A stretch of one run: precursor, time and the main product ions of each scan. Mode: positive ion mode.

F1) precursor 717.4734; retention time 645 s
117.9518|6%
120.9729|9%
137.1348|6%
144.0650|6%
165.0201|6%
176.9872|10%
195.0018|100%
228.8860|5%
263.0635|5%
290.2034|5%
294.9881|5%
299.2533|6%
327.2378|5%
347.1853|7%
396.1924|6%
493.2486|8%
523.4602|32%
524.4628|17%
526.3973|5%
526.9805|5%
715.9451|6%
717.4697|14%

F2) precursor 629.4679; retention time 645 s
157.1254|33%
215.0515|26%
217.1407|38%
251.0601|31%
280.2034|27%
298.2829|30%
349.1644|46%
350.1652|29%
360.2524|28%
405.2629|31%
448.2165|27%
475.2058|27%
489.2916|50%
489.3296|100%
490.3036|67%
559.4756|27%
560.5330|30%
563.4401|27%
571.9543|29%
585.3542|29%
626.5822|32%
627.4764|32%

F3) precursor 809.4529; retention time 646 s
117.0632|4%
164.9351|5%
216.9814|5%
239.0974|8%
266.9450|6%
286.9746|7%
543.2081|4%
574.4500|5%
585.2629|4%
667.3272|4%
718.9777|4%
724.0111|5%
739.4511|12%
750.1454|4%
788.5386|4%
805.5648|6%
805.6387|6%
806.6059|4%
807.5245|8%
807.6346|5%
807.8661|5%
809.4487|100%

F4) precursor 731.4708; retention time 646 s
95.0823|9%
112.1186|8%
115.9627|7%
124.1008|11%
151.1556|6%
181.9848|5%
195.0020|100%
196.0091|16%
233.0801|7%
244.1461|7%
313.2518|5%
407.2292|6%
537.4508|6%
537.5049|11%
537.5618|5%
573.4804|8%
652.4298|5%
672.4340|6%
705.8300|6%
727.9680|6%
729.5445|10%
731.4630|10%

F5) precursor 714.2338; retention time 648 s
97.1057|13%
137.1358|13%
190.9732|12%
194.9994|100%
301.1579|10%
335.1551|13%
475.2465|11%
511.0493|10%
523.4644|13%
523.4945|11%
524.4496|12%
545.4607|31%
557.4214|12%
577.4802|15%
578.4453|14%
587.4711|12%
647.5588|15%
651.0882|12%
655.4288|13%
658.4379|13%
711.5094|16%
712.4998|11%

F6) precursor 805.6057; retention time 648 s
187.1081|9%
249.9453|9%
288.2035|9%
299.2639|11%
356.9891|9%
359.2856|9%
361.2389|10%
489.3123|9%
598.1366|9%
608.5356|8%
615.1238|10%
683.3875|11%
720.4978|11%
731.9922|8%
738.3661|10%
739.4607|24%
740.4955|13%
740.5984|14%
764.7896|9%
802.5466|12%
803.5413|8%
805.6140|100%

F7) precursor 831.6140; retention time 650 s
187.1576|44%
221.1004|53%
239.0984|41%
266.9903|43%
267.1003|72%
268.0895|42%
285.1035|56%
303.0266|55%
309.2749|82%
341.0103|39%
355.0923|71%
429.0166|40%
683.4218|68%
684.4844|42%
767.3895|43%
767.5031|46%
768.4735|47%
787.4849|100%
788.5001|45%
828.6138|41%
828.6662|43%
829.7489|41%

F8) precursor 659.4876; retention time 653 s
141.0850|8%
168.9790|9%
169.9827|9%
176.0610|14%
201.0504|15%
260.0566|12%
312.0778|8%
355.2168|11%
418.2443|9%
456.3521|9%
511.4297|11%
514.9433|9%
591.4907|100%
592.4777|39%
592.5142|37%
593.4810|11%
594.4564|9%
655.5630|9%
656.3846|10%
656.9467|9%
657.4907|9%
657.5331|11%

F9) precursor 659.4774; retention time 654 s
115.9692|5%
152.0796|4%
201.0305|5%
202.1700|6%
231.0461|5%
236.9990|4%
273.1477|6%
287.1948|6%
315.2248|10%
362.3280|4%
376.3251|6%
387.1248|4%
478.1538|5%
493.2748|4%
503.2861|6%
538.9626|4%
574.4480|4%
591.5042|100%
592.4557|9%
592.4999|23%
592.5337|24%
593.5300|8%

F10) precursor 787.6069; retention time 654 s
124.0781|55%
191.1135|61%
268.0278|35%
289.7941|32%
321.1883|63%
371.0798|95%
372.1172|60%
401.1819|32%
439.3280|37%
583.4857|54%
590.9756|38%
592.4865|57%
721.3624|31%
722.2525|58%
784.0320|40%
784.5170|69%
784.6473|58%
785.0620|38%
785.4346|35%
785.4874|100%
785.5604|51%
785.6076|59%

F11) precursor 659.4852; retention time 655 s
95.0857|3%
199.0168|3%
199.0635|3%
211.0738|4%
221.0862|3%
226.1071|5%
287.1794|4%
319.1907|3%
591.4967|100%
592.5019|28%
592.6636|3%
593.5004|13%
657.6143|5%
657.7620|4%

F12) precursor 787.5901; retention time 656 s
155.0629|7%
169.0657|9%
184.0870|7%
226.9585|9%
268.0536|10%
309.2805|6%
357.0278|10%
370.1285|13%
373.1509|8%
501.4196|6%
531.2917|7%
598.8713|7%
601.4338|10%
627.9998|8%
717.4698|7%
722.5128|6%
767.4863|6%
784.4892|7%
784.8792|7%
785.4738|7%
786.0602|8%
787.5855|100%

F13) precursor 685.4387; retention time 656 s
95.0417|11%
120.9717|18%
138.1508|17%
151.1599|16%
201.0165|11%
207.1469|12%
217.1810|13%
221.1290|13%
243.0185|20%
266.1943|12%
295.1141|20%
370.2039|11%
401.1919|12%
523.5489|13%
545.4545|20%
546.4221|11%
577.4202|14%
596.3578|13%
647.0676|11%
683.3798|14%
683.5123|14%
685.4391|100%

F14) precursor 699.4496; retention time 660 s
171.1240|90%
190.1167|56%
192.0404|77%
195.0116|58%
300.2927|51%
353.2811|55%
384.9423|50%
396.0284|60%
429.2594|71%
481.8519|85%
535.4531|85%
537.5745|49%
543.2635|55%
553.3762|100%
558.4377|61%
561.4144|65%
572.2778|51%
600.5629|65%
629.5020|97%
641.3693|54%
661.4872|68%
697.3741|55%

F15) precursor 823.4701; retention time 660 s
178.0544|9%
195.9994|14%
198.9785|7%
290.0041|11%
311.1754|10%
323.1525|19%
423.1823|7%
483.0065|11%
523.4752|10%
563.4056|14%
577.5190|10%
668.8594|7%
685.0094|9%
732.5914|8%
736.3234|9%
740.4913|10%
753.4505|19%
754.4299|7%
819.5380|10%
820.6339|8%
821.6567|7%
823.4823|100%

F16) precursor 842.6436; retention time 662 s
101.0652|46%
117.0606|50%
148.1174|73%
244.1221|43%
333.0129|59%
333.2014|60%
337.0648|48%
439.3419|46%
477.3198|47%
498.1039|42%
511.3540|42%
524.5524|44%
534.1384|48%
604.4308|61%
618.4012|51%
639.2090|50%
697.4111|42%
707.3582|41%
730.4822|99%
730.5237|100%
779.4543|54%
783.0290|40%

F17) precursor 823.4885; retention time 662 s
99.0429|60%
142.0874|41%
149.0531|67%
167.0662|53%
225.0547|51%
238.0589|62%
268.9610|53%
316.9948|46%
322.1089|67%
360.0234|53%
521.5178|51%
591.4570|42%
717.4949|49%
739.4290|65%
753.4966|49%
754.4985|40%
755.4175|41%
767.4884|64%
819.6052|70%
819.7577|41%
820.7016|100%
821.5826|55%

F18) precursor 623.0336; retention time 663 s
115.0762|32%
115.9496|23%
125.9857|31%
189.0092|23%
285.9682|29%
287.9362|26%
297.2983|24%
313.1833|22%
331.9608|26%
351.9539|26%
393.9737|29%
413.9751|25%
457.9849|23%
475.9914|46%
478.0043|51%
478.0348|31%
539.9911|100%
540.0211|97%
541.0084|47%
580.4476|23%
619.4392|22%
623.0253|95%

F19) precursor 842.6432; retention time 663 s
119.0827|35%
177.1187|43%
203.0713|41%
271.1209|46%
276.1104|47%
277.1125|34%
282.1381|34%
395.1415|35%
429.2398|35%
486.2112|35%
505.4027|40%
509.3120|38%
709.4531|36%
728.5036|32%
729.5154|56%
730.5068|41%
730.5467|59%
731.5622|55%
734.4897|37%
739.4343|35%
840.6561|100%
840.9192|35%

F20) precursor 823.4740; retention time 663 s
225.0349|35%
231.1069|47%
250.1399|34%
258.9051|27%
263.1832|55%
278.1368|63%
290.1425|35%
322.1206|31%
350.1918|54%
497.2296|30%
505.0398|27%
536.0557|27%
551.5066|100%
684.5106|30%
736.5237|29%
739.4628|31%
753.4926|31%
785.0199|31%
819.4370|38%
819.6325|37%
821.1180|82%
821.4237|52%

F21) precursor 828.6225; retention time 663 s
135.1071|11%
193.1125|10%
194.1050|11%
194.1283|10%
203.0627|10%
220.9482|13%
280.1877|11%
304.0680|11%
342.9016|13%
350.2360|13%
378.2165|15%
391.2820|43%
459.2813|10%
575.4226|17%
576.4103|11%
576.4445|11%
577.4672|12%
591.4885|12%
647.3983|11%
824.4702|14%
824.5212|21%
828.6341|100%

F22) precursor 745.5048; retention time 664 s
97.0973|11%
107.0774|6%
110.1048|14%
170.9541|6%
175.0150|7%
175.9561|7%
179.0154|6%
195.0004|100%
409.1736|9%
433.2733|6%
447.2039|6%
521.2692|6%
551.4992|15%
553.4823|6%
591.4852|8%
592.4937|7%
633.3893|8%
633.4293|15%
635.4081|7%
700.6401|6%
743.4880|6%
743.5726|10%

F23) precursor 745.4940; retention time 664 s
131.0352|12%
140.9956|12%
194.9997|100%
195.0556|8%
257.1953|7%
265.1609|10%
299.2568|8%
419.2159|7%
433.1967|8%
447.2310|8%
505.2822|9%
551.4994|25%
552.5030|17%
558.1481|8%
633.4167|21%
634.4519|17%
635.3919|12%
734.0291|8%
743.5297|19%
743.5792|19%
743.6264|11%
745.4853|19%

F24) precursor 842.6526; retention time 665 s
119.9484|50%
123.1141|49%
151.1163|54%
274.0702|71%
423.1947|49%
506.3149|63%
572.3885|45%
591.4806|57%
604.4161|47%
618.3683|41%
618.4067|51%
656.8634|62%
663.5818|54%
706.3784|51%
708.4318|58%
728.5105|54%
730.5295|90%
766.3691|49%
794.6606|49%
840.6384|100%
840.7084|75%
840.9619|43%

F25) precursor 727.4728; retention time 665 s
119.9590|14%
191.9944|27%
195.0002|100%
195.9987|14%
227.1754|14%
409.2143|13%
429.0042|15%
491.2705|17%
505.2590|15%
536.4525|16%
537.4715|19%
552.4679|21%
555.4909|16%
591.4537|28%
591.4874|35%
591.5210|29%
685.3983|26%
685.4614|26%
725.1812|20%
725.4229|17%
725.4701|25%
725.6998|20%

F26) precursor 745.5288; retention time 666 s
120.9667|9%
167.9938|10%
176.9941|9%
195.0031|100%
196.0114|11%
219.1601|9%
249.0526|11%
260.1139|11%
309.2792|9%
419.2076|15%
433.2332|9%
447.2125|11%
447.2563|10%
507.2642|9%
521.3133|9%
523.3058|9%
551.5156|21%
573.5033|9%
574.4695|9%
633.4295|21%
635.4383|29%
743.5754|33%

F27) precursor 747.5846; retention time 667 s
95.0831|6%
97.1022|7%
195.0011|100%
196.0060|9%
198.9748|8%
447.2409|10%
466.3755|5%
505.3948|7%
521.3347|7%
551.4960|18%
553.5075|5%
573.5054|7%
591.4813|7%
633.4271|6%
635.3928|6%
635.4485|24%
636.4511|18%
743.5443|10%
744.5652|8%
745.4931|17%
745.5445|25%
745.8105|6%

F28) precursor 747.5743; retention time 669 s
100.0857|4%
109.0982|5%
181.9909|5%
195.0035|69%
255.0388|4%
323.2227|4%
419.2151|6%
503.2747|4%
523.3171|4%
551.5212|5%
633.4335|9%
634.3447|4%
634.4293|6%
635.4302|15%
635.4567|13%
636.4619|7%
743.5002|4%
744.5935|10%
744.9384|4%
745.4410|8%
745.5505|31%
747.5665|100%

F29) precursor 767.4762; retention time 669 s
101.0709|38%
123.0940|20%
124.0219|22%
149.1567|19%
163.1200|30%
182.9694|23%
198.9686|100%
216.9872|47%
246.0266|18%
299.2687|36%
313.2776|19%
425.1993|19%
438.2070|22%
475.1531|21%
478.4325|19%
545.4548|22%
598.5474|22%
661.4906|19%
679.4548|20%
763.5489|24%
764.2115|24%
765.4510|31%

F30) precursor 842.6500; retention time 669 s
133.9805|15%
274.1025|10%
452.9185|9%
496.3091|10%
523.4459|9%
568.1984|8%
574.9908|11%
597.3175|9%
600.3951|10%
600.5223|9%
601.3765|8%
661.4523|10%
667.7625|12%
708.4377|8%
726.4036|9%
814.2468|7%
838.4695|8%
839.4988|9%
839.6155|10%
840.6356|35%
840.6935|9%
842.6423|100%

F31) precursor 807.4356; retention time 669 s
157.9714|15%
163.1459|15%
177.0418|15%
198.9737|38%
217.9832|20%
254.9643|20%
256.2087|16%
271.1109|18%
363.2300|18%
422.9803|14%
429.3379|14%
508.3192|14%
521.1484|15%
533.0278|14%
565.9915|21%
693.4404|13%
739.4374|100%
740.4447|58%
743.5751|14%
748.9254|14%
764.9901|15%
805.5084|15%

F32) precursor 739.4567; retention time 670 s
123.1376|18%
155.0103|12%
176.9926|12%
177.1586|13%
178.9863|12%
190.1388|13%
198.9714|100%
216.9745|19%
227.1716|15%
272.9294|13%
287.1946|16%
305.0834|12%
423.1851|21%
475.2496|19%
551.5171|12%
552.4929|12%
666.4576|15%
668.4212|16%
696.8369|11%
699.4623|51%
721.4519|12%
737.4944|18%

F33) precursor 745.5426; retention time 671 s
155.1180|8%
195.0024|100%
196.0128|7%
197.0018|8%
197.0315|8%
409.1856|8%
429.2270|10%
521.3134|13%
549.4956|6%
551.5038|9%
551.5408|9%
573.4708|8%
573.4974|10%
609.5216|8%
633.4284|15%
634.4402|8%
635.4507|10%
635.4963|10%
636.4505|15%
636.4936|8%
743.5214|18%
745.5535|55%

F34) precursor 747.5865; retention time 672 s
177.0003|14%
181.9905|16%
194.9970|100%
196.0328|14%
198.9749|14%
201.9632|16%
419.2062|16%
449.2932|14%
505.3003|14%
521.3156|19%
551.5170|29%
551.5616|20%
579.3948|14%
633.4384|31%
633.4977|15%
635.4454|57%
635.5075|36%
637.4662|16%
744.5755|23%
745.4711|50%
745.5674|59%
745.6323|35%

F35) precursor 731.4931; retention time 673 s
123.1184|10%
195.0065|100%
196.0088|15%
197.0108|11%
204.0957|12%
299.2616|12%
343.2176|13%
358.9509|12%
366.1785|11%
415.2335|10%
433.2361|10%
453.3147|9%
477.2274|8%
523.4586|8%
537.4839|19%
537.5121|19%
573.5226|10%
661.2470|9%
671.4688|7%
677.4318|8%
689.0937|9%
728.3918|7%

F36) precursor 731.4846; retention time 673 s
120.9628|11%
142.9494|12%
171.1152|10%
178.0440|9%
181.9866|9%
194.9945|100%
259.2340|11%
293.1100|12%
375.2223|9%
401.2024|14%
433.2316|9%
535.5175|11%
537.4556|20%
537.4946|18%
538.4879|16%
574.4982|14%
574.5358|11%
604.0338|10%
649.4633|9%
665.4938|10%
729.5018|10%
731.4879|21%

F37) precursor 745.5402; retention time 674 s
95.0791|9%
102.0812|8%
157.9868|8%
169.0715|9%
175.0691|7%
193.1932|7%
195.0014|100%
312.0494|8%
391.1633|7%
392.2269|7%
409.1505|8%
521.2627|7%
521.3090|15%
535.2531|7%
551.5149|14%
551.5547|13%
552.5016|8%
633.4700|20%
634.4381|9%
635.4362|10%
635.4676|9%
741.4293|9%

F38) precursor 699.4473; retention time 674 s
202.0561|6%
207.0181|8%
222.0930|10%
223.0824|9%
377.1789|11%
403.1964|10%
463.2471|8%
515.1691|8%
532.3522|10%
561.1198|6%
590.9447|7%
629.4955|8%
633.5069|6%
643.4472|8%
657.4615|8%
682.6372|7%
683.5262|6%
692.0498|6%
697.2885|7%
697.3335|9%
697.3944|11%
699.4416|100%

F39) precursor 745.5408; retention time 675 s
105.0680|12%
121.1008|8%
195.0015|100%
195.0586|6%
196.0090|8%
241.0609|7%
279.0174|7%
328.2993|7%
484.9734|7%
503.2907|7%
521.3043|20%
523.3507|9%
551.5240|21%
553.5166|7%
633.4299|12%
633.4589|13%
633.5429|8%
634.4499|24%
635.4662|11%
726.5733|6%
729.4572|7%
745.5436|57%

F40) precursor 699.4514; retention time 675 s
120.9746|8%
161.1565|10%
195.0025|7%
214.1239|9%
285.0227|9%
299.0771|8%
338.1940|12%
353.1537|11%
354.9859|9%
368.3314|10%
391.0680|7%
433.2133|13%
506.4472|7%
535.4781|13%
536.4651|12%
557.4567|8%
629.3462|11%
661.4830|9%
675.9473|10%
696.6099|7%
697.4033|8%
699.4438|100%

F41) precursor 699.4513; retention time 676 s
162.0783|6%
163.9979|6%
169.1068|5%
194.9991|8%
273.0250|5%
285.9820|5%
316.9373|4%
337.0112|6%
357.9434|7%
416.9712|4%
418.2950|4%
532.9565|4%
532.9838|5%
535.4894|8%
557.4347|7%
558.4547|4%
613.5092|4%
616.0106|4%
695.5629|5%
697.3459|5%
697.6346|5%
699.4556|100%

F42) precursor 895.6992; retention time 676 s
158.9627|10%
173.0805|16%
211.1150|17%
233.0831|10%
294.9324|8%
295.0585|12%
334.0763|10%
342.1572|8%
416.9820|9%
589.2345|7%
614.4516|9%
622.0264|9%
625.0407|9%
681.0660|15%
741.4874|8%
742.9570|8%
764.5182|9%
835.9108|9%
849.0660|10%
893.2263|15%
893.3474|7%
895.6981|100%

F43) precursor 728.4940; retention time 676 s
175.0259|17%
195.0024|100%
220.0921|16%
243.1386|15%
340.1782|14%
384.3372|14%
387.8937|16%
419.2209|21%
424.1763|15%
435.0119|15%
512.1981|19%
535.4963|14%
537.4995|25%
671.4980|24%
685.4390|34%
704.9899|14%
725.1524|18%
725.9725|17%
726.1190|14%
726.1802|35%
726.2362|14%
726.5635|34%

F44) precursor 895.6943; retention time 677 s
158.9614|58%
195.0220|59%
215.0736|98%
283.2584|48%
310.2951|74%
336.2943|89%
383.1211|86%
415.3462|58%
443.9989|74%
514.9741|64%
518.9861|100%
563.5266|70%
645.5583|60%
686.9791|56%
690.9435|54%
692.9823|60%
740.4062|62%
747.5699|63%
751.4539|63%
767.6780|76%
827.7321|64%
858.9857|42%

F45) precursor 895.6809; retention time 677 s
97.0637|12%
217.1184|10%
267.2230|5%
283.2354|7%
309.2548|8%
311.2709|7%
316.1952|9%
363.3539|7%
429.2301|8%
476.0407|7%
565.4595|13%
573.4641|6%
589.5176|5%
671.4624|11%
734.4482|6%
767.4966|8%
783.6432|8%
836.0836|6%
871.3675|6%
892.5665|8%
893.0090|12%
895.6786|100%

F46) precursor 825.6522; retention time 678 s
198.9927|8%
222.0771|14%
227.9378|9%
279.0617|9%
322.9587|12%
369.0959|10%
385.1870|13%
406.0945|9%
567.1151|9%
587.1003|8%
633.1071|11%
687.6145|8%
698.4034|10%
739.4702|8%
753.4451|9%
754.4686|19%
759.5888|10%
785.5393|16%
822.4996|10%
823.4907|9%
823.5273|16%
825.6645|100%

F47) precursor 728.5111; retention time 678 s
107.0861|13%
109.0748|14%
178.0249|15%
195.0067|100%
195.0525|11%
207.1794|16%
284.1349|12%
327.2222|15%
433.2532|23%
447.1592|13%
475.2186|12%
538.5101|12%
557.4382|12%
599.2982|11%
685.4531|31%
685.4976|12%
687.0217|15%
687.4839|13%
706.4816|12%
706.8378|13%
725.4808|31%
725.8465|14%

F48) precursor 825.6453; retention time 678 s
198.9959|89%
225.0431|61%
315.2230|48%
364.1480|87%
368.9505|55%
493.1651|53%
575.0122|45%
587.0539|48%
641.0570|80%
647.0063|55%
740.3450|64%
741.4809|100%
754.4831|47%
758.4796|42%
761.5880|50%
762.3776|48%
802.9120|98%
821.3546|50%
821.5669|62%
823.1897|45%
823.5114|69%
823.6808|52%

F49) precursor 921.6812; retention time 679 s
124.0199|72%
284.1063|67%
387.1133|71%
399.9643|71%
450.0633|51%
491.8958|61%
505.0247|43%
683.0925|68%
690.5755|49%
696.4263|40%
750.2474|49%
752.9282|66%
781.5117|49%
787.3995|51%
794.4330|44%
849.0588|52%
851.0349|42%
857.9205|57%
869.4869|58%
917.7521|44%
918.8769|73%
919.3052|100%

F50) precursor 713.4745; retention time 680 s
164.0021|16%
176.9950|25%
177.1277|11%
194.9744|11%
195.0037|100%
219.1699|12%
234.0812|12%
357.2885|13%
396.2113|13%
454.2587|14%
523.4271|19%
523.4635|38%
524.4359|15%
524.4886|10%
535.4475|12%
535.4756|11%
557.4501|12%
558.4612|12%
649.0862|13%
655.4128|12%
669.6086|12%
709.1956|17%

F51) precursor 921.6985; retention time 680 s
223.1362|46%
231.0758|71%
362.9344|62%
364.0186|43%
497.1467|57%
508.9006|67%
551.3967|50%
672.1022|68%
677.0233|58%
680.3244|76%
701.5858|50%
754.4854|100%
755.5159|57%
772.5451|69%
781.5063|63%
793.2576|50%
796.9753|48%
851.3781|44%
854.6394|51%
876.2885|58%
919.5405|53%
919.6885|71%

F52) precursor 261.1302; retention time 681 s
117.0533|17%
121.0552|18%
144.0924|14%
152.9864|18%
155.1507|12%
163.9875|12%
174.8675|14%
177.1260|12%
177.9933|13%
187.0530|15%
220.1429|5%
228.8998|17%
261.1322|100%

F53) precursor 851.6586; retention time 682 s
117.0096|5%
117.9699|4%
184.9013|4%
198.9728|4%
205.0093|4%
261.1142|6%
284.2518|6%
308.0078|4%
335.2172|4%
409.2216|5%
437.1829|4%
509.3985|6%
524.2675|5%
537.4517|4%
645.2404|4%
714.5078|4%
714.5663|4%
783.4767|7%
794.8698|4%
815.4740|4%
848.7904|5%
851.6612|100%

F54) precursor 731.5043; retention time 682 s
120.9765|8%
181.9802|12%
194.9983|100%
195.9958|9%
243.9977|8%
273.0275|8%
299.2602|8%
384.2526|6%
396.9880|6%
401.2073|7%
414.2007|7%
420.2078|7%
461.2928|7%
537.4792|7%
552.9303|7%
553.5018|7%
593.4111|6%
690.9717|7%
705.8308|10%
727.9360|8%
728.9493|7%
729.5264|7%

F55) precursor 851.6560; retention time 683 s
269.9701|7%
281.0926|10%
283.2423|9%
355.0857|6%
365.0266|11%
447.2750|8%
475.2397|8%
618.9748|8%
644.9563|8%
667.4250|7%
669.0694|8%
713.3344|8%
714.4928|10%
742.5153|7%
743.5101|7%
791.0180|9%
803.9952|7%
847.6008|8%
848.6707|7%
848.7153|8%
849.5586|11%
851.6463|100%

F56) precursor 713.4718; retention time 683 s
115.0339|12%
167.9626|11%
191.9997|13%
195.0023|100%
203.0341|10%
299.2640|12%
351.2611|13%
401.0031|9%
401.2113|11%
523.3761|10%
523.4759|22%
524.4416|10%
535.4879|10%
557.4556|21%
588.5951|10%
655.3837|10%
669.5014|9%
671.0266|9%
710.3809|11%
711.2969|9%
711.5145|11%
713.4639|74%

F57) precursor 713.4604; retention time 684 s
119.0877|14%
162.9786|12%
178.0190|17%
179.0697|14%
191.1292|17%
194.9589|12%
195.0024|100%
195.9969|13%
207.2145|12%
264.2527|11%
277.2967|12%
413.3058|12%
419.2193|13%
456.3053|14%
523.4636|29%
545.4332|14%
551.6395|12%
558.4342|11%
575.4351|12%
608.3792|13%
655.4247|31%
680.4940|10%

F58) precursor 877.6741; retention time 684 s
117.0833|86%
167.9803|58%
223.2044|100%
367.0143|85%
419.3184|68%
434.0434|73%
436.9358|81%
508.2567|71%
511.8563|53%
567.2000|48%
621.2327|61%
660.3040|68%
693.4623|50%
708.4420|90%
732.9980|63%
739.4885|79%
740.4086|73%
797.3867|50%
814.9623|75%
855.2540|87%
855.8923|50%
873.5554|91%

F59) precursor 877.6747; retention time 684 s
202.0315|5%
215.1086|7%
226.8676|5%
229.0081|7%
352.1574|5%
423.3686|6%
448.0649|5%
454.9707|5%
691.2886|5%
708.4454|8%
713.5151|6%
739.4633|12%
739.6074|5%
740.3791|9%
740.4472|5%
767.5101|6%
859.0340|7%
864.4539|6%
873.6631|12%
873.7242|5%
875.6391|5%
877.6808|100%

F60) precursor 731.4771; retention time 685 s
117.9491|10%
133.0896|9%
137.1280|24%
142.9509|9%
176.9875|9%
194.9490|11%
195.0024|100%
199.9082|9%
301.3286|10%
396.9733|12%
447.3811|9%
493.2790|11%
535.4507|13%
537.4761|19%
576.5021|11%
606.5561|9%
671.4587|9%
706.1368|12%
727.9456|10%
729.5260|10%
729.6832|13%
731.4819|12%

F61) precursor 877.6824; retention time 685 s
158.9554|4%
187.0931|2%
272.0982|4%
311.2880|3%
451.3170|2%
619.0566|2%
665.8923|3%
677.0186|2%
719.3430|4%
739.4058|3%
739.4686|8%
739.6788|3%
740.4597|6%
744.0344|3%
793.4960|3%
805.9569|3%
811.4158|2%
828.2997|3%
873.1635|2%
874.0956|2%
874.1556|3%
877.6748|100%

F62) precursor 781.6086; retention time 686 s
195.0009|5%
198.9712|17%
216.9594|11%
226.0587|10%
323.9355|6%
405.1866|5%
437.1974|11%
451.2059|7%
597.3169|6%
655.2427|6%
659.9496|8%
710.4177|5%
713.4480|11%
713.5102|8%
714.4973|7%
736.6271|5%
739.0298|6%
763.0816|7%
778.5107|6%
779.5005|13%
779.5699|8%
781.6082|100%

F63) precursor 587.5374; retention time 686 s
139.9927|79%
189.1767|57%
226.9677|70%
262.9671|85%
263.2165|71%
307.1375|81%
314.9355|78%
348.1759|68%
354.9146|41%
400.9789|63%
453.2317|71%
454.1935|77%
498.8998|60%
501.3794|100%
558.0439|62%
582.6702|26%
585.5663|49%
585.6333|51%

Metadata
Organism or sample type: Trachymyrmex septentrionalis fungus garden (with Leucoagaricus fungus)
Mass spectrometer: maXis
Method: UPLC C18 reversed phase, maXis Q-TOF, ESI positive
Extract: dichloromethane-methanol 2:1
Latitude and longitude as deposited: 34.68 N, 78.60 W
Material: fungus garden
Setting: North Carolina (colony collection site)
Health: healthy
Study: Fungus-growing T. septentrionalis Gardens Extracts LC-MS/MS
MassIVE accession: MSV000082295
